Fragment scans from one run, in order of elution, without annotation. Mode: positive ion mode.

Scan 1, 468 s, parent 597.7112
{"mass": [89.0638,177.1130,221.1367,265.1661,309.1703,329.1717,481.2851,595.7326,596.0632,597.7092], "height": [4,6,4,4,4,5,3,6,5,100]}

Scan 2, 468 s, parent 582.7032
{"mass": [89.0609,133.0868,166.0895,177.1143,188.1039,235.7903,292.2355,309.1731,581.0428,582.6995], "height": [3,8,3,4,4,3,3,3,4,100]}

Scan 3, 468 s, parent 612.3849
{"mass": [89.0603,144.0749,177.1088,232.1267,336.2626,425.3498,583.3733,610.3954,610.7253,612.3846], "height": [7,6,8,6,4,5,6,13,6,100]}

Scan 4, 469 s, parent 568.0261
{"mass": [89.0590,133.0865,144.0797,155.1010,177.1096,188.1063,210.1165,232.1275,243.1534,568.0234], "height": [4,12,5,3,4,4,4,4,3,100]}

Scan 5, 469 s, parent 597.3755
{"mass": [133.0838,177.1096,236.1322,282.2821,314.2546,559.3553,590.0543,594.4745,595.3686,597.3746], "height": [5,3,2,3,2,3,3,5,2,100]}

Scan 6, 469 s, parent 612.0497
{"mass": [127.1624,144.0694,168.1037,314.2512,336.2570,480.3841,568.3575,610.0455,610.3948,612.0494], "height": [7,6,6,7,8,7,14,9,25,100]}

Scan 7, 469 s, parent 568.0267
{"mass": [89.0614,133.0878,146.0962,166.0895,177.1118,188.1004,301.8577,566.0268,566.4033,568.0251], "height": [4,2,2,2,4,2,2,2,2,100]}

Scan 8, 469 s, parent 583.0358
{"mass": [133.0870,166.0930,177.1122,188.1040,210.1137,243.1499,358.7788,581.0453,581.3839,583.0343], "height": [9,4,4,4,5,4,4,7,8,100]}

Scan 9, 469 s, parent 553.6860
{"mass": [133.0849,155.0988,177.1122,210.1147,221.1165,363.9127,393.2726,461.9260,547.0345,553.6844], "height": [9,4,7,4,4,4,4,4,4,100]}

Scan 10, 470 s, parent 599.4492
{"mass": [597.0493,597.3766,597.7104,599.4501], "height": [5,92,75,100]}

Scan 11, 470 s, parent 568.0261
{"mass": [89.0609,133.0869,188.1088,210.1138,232.1360,338.8537,349.2595,547.3203,566.3819,568.0257], "height": [5,5,3,3,4,2,2,3,3,100]}

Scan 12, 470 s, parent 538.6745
{"mass": [80.0544,89.0632,102.0671,133.0874,166.0933,177.1109,188.1006,265.1640,421.2379,538.6770], "height": [5,3,3,6,6,6,5,4,3,100]}

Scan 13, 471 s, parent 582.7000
{"mass": [89.0600,133.0901,144.0763,166.0886,177.1176,188.1019,232.1298,383.1939,581.0409,582.7007], "height": [7,5,4,5,4,6,6,3,6,100]}

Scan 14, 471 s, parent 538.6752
{"mass": [85.1008,89.0597,124.0781,133.0832,166.0866,177.1098,188.1028,221.1387,380.2907,538.6733], "height": [2,3,2,4,5,4,4,2,3,100]}

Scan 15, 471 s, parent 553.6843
{"mass": [89.0571,102.0711,146.0938,158.0963,177.1124,188.1047,287.1691,336.2609,533.4466,553.6826], "height": [7,4,4,4,7,4,3,4,3,100]}

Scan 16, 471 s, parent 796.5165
{"mass": [89.0621,117.0939,133.0854,168.1055,320.1945,792.5491,793.5515,794.0374,794.5361,796.5147], "height": [2,2,2,2,2,13,6,10,12,100]}

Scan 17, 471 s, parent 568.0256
{"mass": [85.1052,89.0591,133.0901,177.1094,210.1178,280.1589,358.2686,522.3150,560.3218,568.0247], "height": [3,4,6,5,3,4,6,4,3,100]}

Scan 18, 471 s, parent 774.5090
{"mass": [89.0604,133.0867,168.1087,177.1090,221.1363,312.2884,457.3171,772.0274,772.5162,774.5022], "height": [5,5,2,2,2,3,2,10,7,100]}

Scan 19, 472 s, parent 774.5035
{"mass": [89.0602,133.0852,177.1107,243.1522,336.2590,353.2145,771.4937,772.0278,772.5272,774.5035], "height": [2,2,2,1,1,1,1,15,10,100]}

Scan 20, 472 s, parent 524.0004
{"mass": [89.0587,124.0810,133.0852,144.0751,146.0930,166.0907,177.1089,221.1376,397.2205,524.0002], "height": [4,4,9,5,4,4,3,6,3,100]}

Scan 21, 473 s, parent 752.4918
{"mass": [133.0844,177.1122,221.1380,243.1541,742.0002,748.5312,749.5314,750.0131,750.5144,752.4908], "height": [3,4,4,3,3,12,5,10,8,100]}

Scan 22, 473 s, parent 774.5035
{"mass": [89.0609,124.0907,133.0845,161.1198,221.1279,380.7817,763.4952,772.0272,772.5228,774.5009], "height": [3,1,2,1,1,1,2,9,9,100]}

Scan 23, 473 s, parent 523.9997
{"mass": [89.0597,133.0849,168.1127,175.1054,177.1089,254.1401,488.5329,492.4797,499.2794,524.0009], "height": [2,3,4,2,3,2,2,2,2,100]}

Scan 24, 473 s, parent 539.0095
{"mass": [144.0771,168.1082,177.1163,188.1007,313.2786,314.2400,358.2690,477.8937,537.3706,539.0076], "height": [5,5,5,6,5,5,6,5,10,100]}

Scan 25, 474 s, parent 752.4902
{"mass": [133.0871,177.1163,199.1249,221.1395,265.1712,748.5267,749.5273,750.0118,750.5181,752.4893], "height": [2,2,1,1,1,8,5,9,8,100]}

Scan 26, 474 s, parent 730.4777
{"mass": [133.0847,177.1085,221.1389,265.1647,287.1739,719.4925,719.9911,727.9979,728.5030,730.4750], "height": [3,2,2,1,1,1,1,6,7,100]}

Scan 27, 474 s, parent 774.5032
{"mass": [89.0578,102.0684,107.0722,133.0851,177.1126,265.1678,730.9743,772.0267,772.5191,774.5027], "height": [2,3,1,3,2,2,2,5,7,100]}

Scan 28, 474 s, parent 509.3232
{"mass": [124.0810,133.0876,146.0972,233.0811,276.1524,416.8535,457.4389,505.3223,507.3640,509.3247], "height": [7,10,8,7,7,7,7,7,11,100]}

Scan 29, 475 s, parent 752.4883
{"mass": [89.0602,133.0838,177.1068,221.1376,686.4454,748.5269,749.5276,750.0101,750.5092,752.4886], "height": [3,4,2,3,2,7,6,13,5,100]}

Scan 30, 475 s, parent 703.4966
{"mass": [87.0443,133.0862,184.0758,207.1196,297.3236,311.3000,419.2225,585.4042,672.2796,703.4963], "height": [1,2,1,1,1,1,1,1,1,100]}

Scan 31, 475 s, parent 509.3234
{"mass": [89.0585,102.0685,144.0774,234.0490,250.1758,363.9087,461.1594,500.8819,506.3461,509.3210], "height": [12,14,15,16,9,8,9,8,11,100]}

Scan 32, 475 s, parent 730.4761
{"mass": [89.0610,133.0856,178.1219,219.1033,469.3224,708.9442,719.4801,728.0049,728.4975,730.4749], "height": [3,1,1,1,1,1,1,8,6,100]}

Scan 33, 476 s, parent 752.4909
{"mass": [89.0605,133.0863,221.1382,686.4406,708.9604,748.5213,749.5359,750.0089,750.5272,752.4892], "height": [3,4,2,1,1,6,10,7,7,100]}

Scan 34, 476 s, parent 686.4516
{"mass": [85.1025,89.0604,133.0868,155.0986,177.1125,199.1243,221.1398,683.9715,684.4748,686.4507], "height": [1,3,4,1,3,2,1,6,6,100]}

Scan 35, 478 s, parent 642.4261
{"mass": [89.0607,133.0841,177.1118,199.1301,221.1402,265.1679,336.2570,639.9468,640.4522,642.4245], "height": [3,3,2,1,1,1,1,6,3,100]}

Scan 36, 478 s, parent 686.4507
{"mass": [85.1021,89.0622,133.0851,155.0975,210.1150,221.1407,303.7591,683.9741,684.4765,686.4507], "height": [2,1,4,2,1,2,1,8,3,100]}

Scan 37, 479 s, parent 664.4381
{"mass": [87.0421,133.0848,177.1104,221.1432,620.4117,660.4742,661.4711,661.9559,662.4680,664.4383], "height": [1,3,1,2,1,1,2,5,2,100]}

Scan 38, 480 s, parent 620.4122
{"mass": [89.0598,133.0865,177.1120,331.9529,477.9919,540.0065,558.0187,617.9323,618.4381,620.4117], "height": [3,2,3,2,2,3,2,4,3,100]}

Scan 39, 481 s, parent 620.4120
{"mass": [89.0597,245.9366,331.9519,393.9683,455.9855,540.0030,558.0154,617.9344,618.4315,620.4108], "height": [2,2,2,2,3,5,3,3,3,100]}

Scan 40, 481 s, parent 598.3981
{"mass": [89.0590,124.0791,133.0871,177.1112,199.1222,221.1378,461.2639,587.9107,595.9270,598.3977], "height": [2,1,2,1,1,1,1,1,1,100]}

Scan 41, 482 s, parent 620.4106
{"mass": [133.0872,245.9376,247.9340,291.9349,393.9719,477.9889,540.0052,558.0130,609.4139,620.4117], "height": [3,5,2,3,2,3,10,3,3,100]}

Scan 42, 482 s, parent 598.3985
{"mass": [89.0607,102.0691,133.0852,177.1124,188.1043,221.1362,587.4125,595.9222,596.4211,598.3980], "height": [2,1,5,3,1,1,2,3,2,100]}

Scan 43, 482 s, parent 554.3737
{"mass": [89.0611,133.0865,177.1124,221.1386,243.1499,543.3837,543.8826,551.8969,552.4092,554.3723], "height": [5,2,4,2,2,2,1,1,2,100]}

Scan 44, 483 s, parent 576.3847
{"mass": [89.0604,133.0857,155.1002,166.0858,199.1261,565.4001,565.8951,573.9059,574.4154,576.3855], "height": [2,2,1,1,1,1,2,3,3,100]}

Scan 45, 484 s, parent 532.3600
{"mass": [124.0812,133.0887,155.0965,177.1140,199.1237,221.1396,232.1307,243.1022,529.3716,532.3585], "height": [2,3,2,3,4,3,2,2,2,100]}

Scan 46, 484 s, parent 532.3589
{"mass": [89.0603,90.0636,133.0821,155.0974,177.1134,199.1241,221.1353,521.3654,530.3839,532.3592], "height": [3,1,2,2,4,1,3,2,2,100]}

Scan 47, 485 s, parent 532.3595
{"mass": [89.0587,133.0852,177.1097,199.1245,210.1207,521.3768,521.8763,530.3854,530.4156,532.3577], "height": [2,2,2,1,2,2,2,1,1,100]}

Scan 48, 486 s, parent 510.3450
{"mass": [89.0566,133.0857,155.0964,177.1184,210.1158,221.1403,373.2122,373.7153,499.8580,510.3454], "height": [1,4,1,2,2,1,2,1,1,100]}

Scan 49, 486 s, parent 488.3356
{"mass": [89.0594,111.0721,124.0817,133.0866,155.0947,177.1118,217.1242,265.1657,362.7313,432.4055], "height": [82,25,33,100,27,68,26,30,25,28]}

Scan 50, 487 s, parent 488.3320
{"mass": [89.0594,117.0555,133.0866,134.1027,155.1047,177.1106,297.3184,351.7018,362.2055,488.3305], "height": [6,1,4,2,4,3,3,2,2,100]}

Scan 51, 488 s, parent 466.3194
{"mass": [85.1023,90.0649,133.0904,158.1506,197.1705,243.1541,283.1718,340.7134,463.4090,466.3221], "height": [6,3,10,4,4,4,4,4,4,100]}

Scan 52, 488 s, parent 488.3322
{"mass": [89.0583,133.0853,177.1150,188.1102,221.1400,232.1309,351.2006,477.8469,485.3726,488.3325], "height": [2,4,3,1,1,2,2,2,2,100]}

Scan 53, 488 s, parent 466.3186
{"mass": [86.1010,89.0612,133.0875,157.0963,199.1265,241.1324,344.2360,428.0013,463.2572,466.3179], "height": [4,9,9,5,4,7,4,4,4,100]}

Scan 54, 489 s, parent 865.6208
{"mass": [117.9599,133.0756,135.1008,184.0749,254.8250,331.0719,467.2756,648.6666,700.5674,865.6233], "height": [1,1,1,2,1,2,2,2,1,100]}

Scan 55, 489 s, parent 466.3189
{"mass": [89.0606,91.0639,133.0889,177.1159,209.0724,283.8369,303.0283,311.3226,331.0834,466.3181], "height": [12,3,7,6,4,3,3,3,4,100]}

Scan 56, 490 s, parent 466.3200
{"mass": [80.0564,111.1051,178.1083,199.1256,221.1376,271.8147,283.1705,310.2980,463.7760,466.3196], "height": [5,4,6,6,7,5,10,7,7,100]}

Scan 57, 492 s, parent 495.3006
{"mass": [150.9932,260.9370,309.1833,336.0707,493.3648,495.3039], "height": [2,2,3,3,2,100]}

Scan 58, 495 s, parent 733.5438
{"mass": [162.9070,184.0744,305.1503,422.1292,426.3051,482.2831,551.1918,731.4798,731.5267,733.5439], "height": [2,1,1,1,1,1,1,2,2,100]}

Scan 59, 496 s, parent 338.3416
{"mass": [85.0674,111.1139,128.1123,140.1474,167.1841,209.1911,282.2731,321.3102,336.1491,338.3386], "height": [15,10,9,11,11,11,9,19,11,100]}

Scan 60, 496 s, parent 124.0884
{"mass": [83.0613,84.9623,124.0872], "height": [9,4,100]}

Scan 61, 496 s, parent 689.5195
{"mass": [108.0964,155.1802,215.1490,404.9724,485.2606,685.9451,686.4462,686.4987,687.9462,689.5176], "height": [2,1,1,1,1,1,2,2,1,100]}

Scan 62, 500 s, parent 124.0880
{"mass": [123.0906,124.0374,124.0876], "height": [12,5,100]}

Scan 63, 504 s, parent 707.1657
{"mass": [110.1032,217.1063,230.1986,355.0718,361.0197,384.7322,448.1269,591.8504,704.5165,707.1691], "height": [8,8,8,9,6,7,7,8,7,100]}

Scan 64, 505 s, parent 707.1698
{"mass": [165.1286,281.1385,356.0731,357.0892,375.0912,385.7589,509.3098,512.2496,572.6602,707.1723], "height": [4,5,5,5,4,4,4,4,4,100]}

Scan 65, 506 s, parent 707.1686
{"mass": [173.0731,225.0430,226.0489,297.0793,299.0644,371.1068,374.1108,431.0814,646.0329,707.1684], "height": [4,3,6,4,6,6,5,5,3,100]}

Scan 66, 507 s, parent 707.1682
{"mass": [207.0259,297.0748,330.2773,357.0626,370.8012,373.0703,587.5935,703.5417,704.5289,707.1682], "height": [9,10,7,11,9,9,13,14,8,100]}

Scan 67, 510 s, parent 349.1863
{"mass": [107.0838,184.8980,191.1468,207.0268,212.0605,241.2542,307.1910,310.3128,349.1816], "height": [8,5,7,9,5,10,9,9,100]}

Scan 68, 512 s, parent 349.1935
{"mass": [210.1077,243.1899,347.1665], "height": [100,82,82]}

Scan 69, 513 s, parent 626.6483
{"mass": [190.8988,243.9404,385.2642,477.0054,540.9913,622.0385,623.0329,624.0307,624.0919,625.0304], "height": [18,10,10,11,10,10,100,27,8,8]}

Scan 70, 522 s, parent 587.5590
{"mass": [80.9513,133.0748,162.9064,184.8857,250.8506,251.0919,309.1237,344.7523,584.4395,585.4000], "height": [100,93,63,74,53,77,51,63,91,74]}

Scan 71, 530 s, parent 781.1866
{"mass": [175.1068,217.1084,240.8771,266.9940,299.0587,301.0802,361.0349,737.4152,758.5288,781.1839], "height": [5,6,7,6,10,6,5,5,7,100]}

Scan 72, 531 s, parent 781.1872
{"mass": [149.0360,225.0428,239.0904,355.0740,371.1092,372.1032,373.1056,447.1225,694.6895,781.1869], "height": [5,6,7,7,8,14,6,6,5,100]}

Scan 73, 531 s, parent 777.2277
{"mass": [223.0681,225.0439,225.0723,285.0101,297.0832,299.0608,300.0667,341.0218,371.0932,372.1001], "height": [29,29,25,42,45,100,40,26,49,45]}

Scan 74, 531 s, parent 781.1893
{"mass": [297.0826,301.0668,357.0645,371.1035,373.1016,376.0763,446.1208,447.1273,779.4981,781.1888], "height": [8,7,7,6,7,6,20,7,6,100]}

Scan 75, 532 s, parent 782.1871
{"mass": [81.0343,190.8976,243.1448,268.9987,344.9816,371.1019,400.7361,708.4492,778.8925,782.1875], "height": [7,8,10,8,9,8,10,9,7,100]}

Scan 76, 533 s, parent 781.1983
{"mass": [80.9477,226.0338,233.1713,301.0576,371.0916,372.1017,447.1239,452.7375,638.3259,781.1906], "height": [8,5,6,7,7,10,7,7,6,100]}

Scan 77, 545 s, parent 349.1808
{"mass": [111.1188,190.9031,230.8982,347.1584,349.1836], "height": [4,7,7,5,100]}

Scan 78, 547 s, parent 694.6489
{"mass": [90.9780,137.1063,147.0932,165.0710,190.9013,191.9039,322.8250,358.8104,493.1808,610.7711], "height": [11,7,8,7,100,17,7,25,8,8]}

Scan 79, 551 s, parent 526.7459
{"mass": [129.9910,131.0902,190.9010,191.9007,208.9150,210.9250,221.0507,353.0667,356.0072,446.7434], "height": [5,4,100,32,11,7,5,7,8,5]}

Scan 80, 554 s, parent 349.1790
{"mass": [155.0670,182.8668,196.9152,322.1965,347.0955,347.1384,347.1786,347.2584,349.1832], "height": [5,10,5,5,3,4,5,4,100]}

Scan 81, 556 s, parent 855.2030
{"mass": [299.0682,357.0670,360.0284,371.0954,372.1004,373.1052,390.1005,446.1279,446.1639,855.2092], "height": [14,16,21,18,17,27,15,16,15,100]}

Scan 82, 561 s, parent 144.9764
{"mass": [103.9550,114.9550,118.0677,121.9653,123.9628,131.9458,131.9614,132.9648], "height": [5,7,8,100,8,8,13,6]}

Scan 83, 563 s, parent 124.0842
{"mass": [83.0594,115.9618,124.0868], "height": [2,1,100]}

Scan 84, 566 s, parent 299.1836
{"mass": [90.9768,107.9658,184.8959,195.1229,200.1469,215.1243,249.9111,283.1705,297.1532,299.1841], "height": [5,5,4,6,4,5,6,4,6,100]}

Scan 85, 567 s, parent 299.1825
{"mass": [179.0692,208.1716,234.9424,239.1436,268.1316,293.9323,299.1830], "height": [6,6,6,6,6,6,100]}

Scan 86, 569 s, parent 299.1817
{"mass": [97.1028,115.9653,147.1174,170.9696,253.1788,254.2021,275.8898,297.1680,297.1961,299.1819], "height": [8,5,8,5,11,7,5,7,8,100]}

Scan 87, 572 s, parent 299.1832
{"mass": [165.0219,184.8918,299.1824], "height": [6,12,100]}

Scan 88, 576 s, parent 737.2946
{"mass": [199.1476,266.8227,285.1303,301.1695,345.1296,457.2791,554.1525,569.3807,570.3822,572.9374], "height": [6,8,6,6,8,12,7,100,33,6]}

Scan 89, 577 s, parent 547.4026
{"mass": [113.1346,178.0647,193.0078,194.0283,305.1402,306.1427,323.1455,324.1499,383.3070,416.7866], "height": [15,11,33,11,100,33,16,14,15,11]}

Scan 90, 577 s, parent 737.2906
{"mass": [139.9648,404.9726,520.8904,541.3372,569.3033,569.3799,570.3824,571.3886,575.0195,735.0679], "height": [6,5,5,8,5,100,47,8,5,5]}

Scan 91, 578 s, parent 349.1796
{"mass": [127.0718,149.0902,289.1285,321.8459,334.2048,347.1708,349.1804], "height": [5,4,4,3,5,15,100]}

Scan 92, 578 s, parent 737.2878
{"mass": [111.0212,237.1188,317.0869,457.2492,567.6465,569.2031,569.3834,570.3842,574.0262,646.9024], "height": [8,10,8,9,11,8,100,28,8,9]}

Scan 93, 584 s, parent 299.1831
{"mass": [110.1030,165.0900,173.0846,186.0158,230.8775,253.1752,254.1846,299.1839], "height": [8,11,5,7,8,8,9,100]}

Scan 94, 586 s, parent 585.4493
{"mass": [80.9478,90.9775,190.9016,191.8991,208.9070,248.8543,250.8639,527.3362,582.2885,585.4520], "height": [14,6,17,6,10,7,11,6,7,100]}

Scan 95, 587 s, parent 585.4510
{"mass": [80.9487,82.9420,190.9039,192.9889,247.9054,248.8674,500.3907,529.3812,530.3871,585.4507], "height": [8,3,11,3,3,3,3,3,8,100]}

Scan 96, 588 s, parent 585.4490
{"mass": [80.9489,82.9448,162.9042,190.9020,192.9019,226.9578,248.8597,305.1730,500.7720,585.4470], "height": [11,4,3,3,3,3,5,3,3,100]}

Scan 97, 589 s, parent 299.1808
{"mass": [82.9433,107.0492,152.1183,162.0688,237.9966,239.1429,283.1738,299.1814], "height": [4,3,4,4,4,3,13,100]}

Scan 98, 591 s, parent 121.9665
{"mass": [82.0667,98.9395,114.9798,121.9646], "height": [29,17,13,100]}

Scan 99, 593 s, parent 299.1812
{"mass": [112.1058,151.0479,172.1078,173.0808,174.9730,185.0849,253.1775,283.1729,297.2382,299.1836], "height": [5,5,5,6,5,4,10,5,5,100]}

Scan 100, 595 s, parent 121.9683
{"mass": [121.0434,121.9672,122.0664,122.0975], "height": [48,100,26,54]}

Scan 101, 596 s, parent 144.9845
{"mass": [102.0693,103.9565,121.9657,123.9619,128.9641,131.9615,144.9826], "height": [4,6,100,10,6,17,27]}

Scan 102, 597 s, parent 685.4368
{"mass": [118.0728,158.9624,173.0801,283.0638,348.9095,363.0202,495.2083,515.0098,574.9993,685.4400], "height": [8,8,13,8,10,9,10,8,11,100]}

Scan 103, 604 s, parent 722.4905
{"mass": [439.2080,495.2667,551.3240,608.3942,663.4539,664.4608,685.4340,686.4402], "height": [5,7,5,4,15,7,100,27]}

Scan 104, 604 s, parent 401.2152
{"mass": [352.6768,353.1790,353.6751,367.9984,377.0068,378.0016,389.7089,390.2166,397.9582,399.3025], "height": [53,21,40,23,14,15,16,27,15,100]}

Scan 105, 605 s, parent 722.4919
{"mass": [327.0798,383.1408,439.2080,495.2610,663.4534,664.4673,685.4370,686.3904,686.4429], "height": [6,4,8,14,19,5,100,4,22]}

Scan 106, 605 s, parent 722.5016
{"mass": [495.2690,551.3201,663.4484,664.4554,685.4336,686.4460], "height": [8,6,15,9,100,25]}

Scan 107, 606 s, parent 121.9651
{"mass": [83.0604,121.9671], "height": [50,100]}

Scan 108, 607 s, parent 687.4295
{"mass": [685.4341,687.4391], "height": [100,11]}

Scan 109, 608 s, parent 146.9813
{"mass": [122.9660,123.9651,146.9804], "height": [7,100,47]}

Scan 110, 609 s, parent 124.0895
{"mass": [83.0592,107.0593,115.9586,124.0875], "height": [2,2,1,100]}

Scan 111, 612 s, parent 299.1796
{"mass": [113.0227,129.0012,180.1079,185.9373,231.0669,253.0818,283.1775,299.1838], "height": [6,7,6,5,5,5,19,100]}

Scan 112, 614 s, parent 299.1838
{"mass": [80.9490,83.0835,184.8884,200.1049,220.1141,253.1764,258.9914,275.9080,297.1699,299.1827], "height": [4,5,5,5,5,7,5,5,6,100]}

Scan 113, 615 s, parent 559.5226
{"mass": [80.9482,101.0767,173.0863,323.9737,422.9612,436.7997,474.0062,491.2141,511.1079,557.0255], "height": [68,92,76,79,100,92,63,74,63,90]}

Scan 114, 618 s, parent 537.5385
{"mass": [80.9468,131.0108,281.2985,282.2822,283.2805,299.3036,312.9363,469.2033,489.8081,537.5358], "height": [14,8,18,100,27,31,10,8,19,71]}

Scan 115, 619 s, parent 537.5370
{"mass": [230.9918,281.2966,282.2789,283.2809,299.3085,300.3126,310.3226,489.8098,535.3021,537.5410], "height": [8,40,100,23,28,16,6,7,7,72]}

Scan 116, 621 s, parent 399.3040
{"mass": [80.9441,129.9862,169.0069,191.0484,203.0717,245.9344,266.9260,357.9871,397.1889,399.3064], "height": [13,6,9,7,7,7,6,8,9,100]}

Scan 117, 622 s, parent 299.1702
{"mass": [90.9780,94.0698,138.9107,162.0149,184.8913,224.8582,232.9989,253.1747,254.1112,255.1630], "height": [62,59,77,92,46,82,49,100,46,69]}

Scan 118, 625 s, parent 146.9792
{"mass": [121.9699,123.9632,124.9863,133.9627,146.9806], "height": [6,100,6,12,19]}

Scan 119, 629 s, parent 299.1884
{"mass": [107.0614,129.9830,132.9889,158.9655,185.8862,229.1223,231.0116,231.9035,258.9374,277.9052], "height": [79,76,58,76,97,76,52,64,100,55]}
